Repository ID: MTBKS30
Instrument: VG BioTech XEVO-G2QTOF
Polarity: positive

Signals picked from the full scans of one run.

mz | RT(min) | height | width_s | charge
567.216 | 6.35 | 2.3e2 | 3 | -
768.417 | 6.35 | 2.2e2 | 4 | -
188.957 | 6.35 | 1.5e2 | 7 | -
151.075 | 6.35 | 1.4e2 | 12 | -
171.143 | 6.35 | 1.4e2 | 5 | -
608.291 | 6.35 | 1.3e2 | 14 | -
527.236 | 6.36 | 4.2e2 | 5 | -
977.530 | 6.36 | 2.7e2 | 4 | -
171.137 | 6.36 | 1.4e2 | 13 | -
249.184 | 6.36 | 1.2e2 | 3 | -
691.365 | 6.37 | 6.4e2 | 4 | -
614.304 | 6.37 | 2.1e2 | 3 | -
123.115 | 6.37 | 1.5e2 | 9 | -
189.164 | 6.37 | 1.4e2 | 8 | -
109.100 | 6.37 | 1.2e2 | 6 | -
169.975 | 6.37 | 1.2e2 | 6 | -
553.296 | 6.38 | 4.8e2 | 8 | -
269.186 | 6.38 | 2.6e2 | 7 | -
283.168 | 6.38 | 2.4e2 | 8 | -
487.264 | 6.38 | 2.0e2 | 7 | -
302.216 | 6.38 | 1.4e2 | 3 | -
599.293 | 6.38 | 1.2e2 | 6 | -
976.550 | 6.39 | 4.8e2 | 4 | -
275.197 | 6.39 | 1.4e2 | 8 | -
167.069 | 6.40 | 5.1e2 | 6 | -
634.319 | 6.40 | 2.2e2 | 5 | -
269.226 | 6.42 | 7.5e2 | 8 | -
533.224 | 6.42 | 4.5e2 | 5 | 1
525.237 | 6.42 | 3.9e2 | 7 | -
709.376 | 6.42 | 3.5e2 | 5 | -
530.312 | 6.42 | 3.3e2 | 6 | -
249.162 | 6.42 | 1.8e2 | 4 | -
753.328 | 6.42 | 1.7e2 | 5 | -
608.279 | 6.44 | 1.3e2 | 6 | -
161.129 | 6.44 | 1.3e2 | 11 | -
481.252 | 6.44 | 1.2e2 | 5 | -
233.188 | 6.47 | 3.1e2 | 6 | -
305.247 | 6.47 | 2.8e2 | 4 | -
759.279 | 6.47 | 2.7e2 | 4 | -
583.220 | 6.47 | 2.0e2 | 7 | -
